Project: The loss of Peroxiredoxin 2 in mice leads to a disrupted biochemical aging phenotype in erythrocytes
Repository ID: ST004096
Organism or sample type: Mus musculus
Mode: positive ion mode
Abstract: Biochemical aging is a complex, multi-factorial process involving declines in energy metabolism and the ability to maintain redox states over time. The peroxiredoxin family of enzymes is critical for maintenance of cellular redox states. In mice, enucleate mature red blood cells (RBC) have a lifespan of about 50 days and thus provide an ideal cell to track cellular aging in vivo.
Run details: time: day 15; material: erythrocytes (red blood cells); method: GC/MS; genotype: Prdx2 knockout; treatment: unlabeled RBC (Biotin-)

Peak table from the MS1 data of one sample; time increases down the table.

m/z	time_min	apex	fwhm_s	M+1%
119.0	15.19	1.2e5	12	-
430.2	15.19	1.1e5	2	-
251.1	15.19	7.9e4	6	-
145.7	15.20	8.9e4	2	-
428.6	15.20	9.8e4	2	-
131.0	15.20	8.2e4	10	-
399.0	15.20	6.8e4	2	-
264.9	15.21	1.7e5	1	-
295.0	15.21	7.9e4	2	-
237.1	15.21	6.1e4	2	-
118.4	15.21	8.4e4	1	-
279.5	15.21	8.2e4	4	-
344.0	15.21	6.6e4	2	-
190.6	15.22	1.6e5	1	-
135.0	15.22	1.3e5	4	-
203.9	15.22	7.3e4	2	-
115.2	15.22	6.4e4	2	-
194.1	15.22	7.9e4	4	-
145.1	15.22	7.6e4	2	-
339.4	15.22	7.5e4	5	-
326.0	15.23	1.1e5	2	-
431.3	15.23	8.7e4	3	-
91.0	15.23	6.7e4	1	-
210.1	15.24	1.1e5	3	-
204.5	15.24	1.2e5	3	-
250.3	15.24	6.8e4	1	-
280.0	15.25	1.1e5	2	-
431.1	15.25	7.2e4	2	-
417.1	15.25	9.7e4	1	-
268.1	15.25	7.8e4	9	-
414.6	15.25	6.9e4	3	-
278.2	15.25	6.5e4	1	-
121.1	15.26	6.6e4	7	-
339.9	15.26	6.4e4	3	-
340.3	15.28	1.4e5	3	-
95.3	15.28	1.1e5	3	-
354.7	15.28	9.9e4	2	-
269.1	15.28	8.5e4	4	-
429.2	15.28	2.0e5	9	-
279.5	15.28	9.9e4	2	-
146.4	15.28	1.7e5	1	-
189.1	15.28	8.8e4	1	-
211.3	15.28	7.1e4	1	-
343.1	15.29	1.5e5	8	-
135.1	15.29	1.4e5	5	-
430.1	15.29	1.3e5	2	-
190.2	15.30	7.2e4	5	-
327.4	15.30	1.0e5	2	-
222.2	15.30	8.6e4	3	-
356.1	15.30	7.5e4	3	-
219.1	15.31	7.4e4	4	-
131.9	15.31	6.5e4	3	-
324.5	15.31	1.1e5	1	-
280.0	15.31	1.1e5	1	-
70.2	15.31	6.2e4	1	-
203.3	15.31	7.5e4	1	-
134.2	15.31	7.3e4	4	-
179.1	15.32	8.6e4	6	-
145.2	15.32	7.8e4	2	-
237.0	15.32	6.1e4	1	-
219.3	15.33	8.9e4	2	-
355.1	15.34	2.1e5	5	-
203.9	15.34	8.2e4	2	-
328.5	15.34	6.4e4	1	-
205.5	15.35	1.6e5	4	-
66.8	15.35	7.1e4	2	-
339.8	15.35	6.9e4	2	-
251.1	15.35	1.1e5	1	-
210.1	15.35	9.3e4	1	-
117.4	15.35	7.6e4	2	-
95.0	15.35	6.5e4	3	-
266.6	15.36	1.1e5	2	-
399.1	15.36	8.7e4	1	-
146.6	15.36	2.4e5	2	-
266.1	15.36	6.7e4	4	-
489.2	15.36	6.3e4	2	-
146.0	15.37	1.2e5	2	-
134.2	15.37	8.4e4	2	-
401.4	15.37	6.4e4	2	-
132.2	15.37	9.5e4	8	-
416.2	15.37	7.3e4	4	-
253.0	15.37	7.1e4	6	-
162.9	15.38	8.7e4	3	-
324.0	15.38	6.2e4	4	-
204.5	15.38	1.1e5	4	-
343.6	15.38	6.1e4	3	-
210.1	15.39	9.3e4	2	-
77.0	15.39	7.4e4	3	-
205.0	15.39	1.8e5	3	-
176.2	15.39	7.0e4	4	-
431.2	15.39	6.7e4	2	-
249.0	15.40	1.0e5	1	-
401.1	15.40	8.2e4	3	-
146.3	15.40	1.3e5	1	-
295.2	15.40	7.3e4	2	-
264.7	15.40	8.2e4	2	-
55.1	15.40	7.9e4	1	-
203.7	15.40	6.6e4	3	-
202.5	15.40	6.3e4	2	-
280.2	15.41	1.1e5	3	-
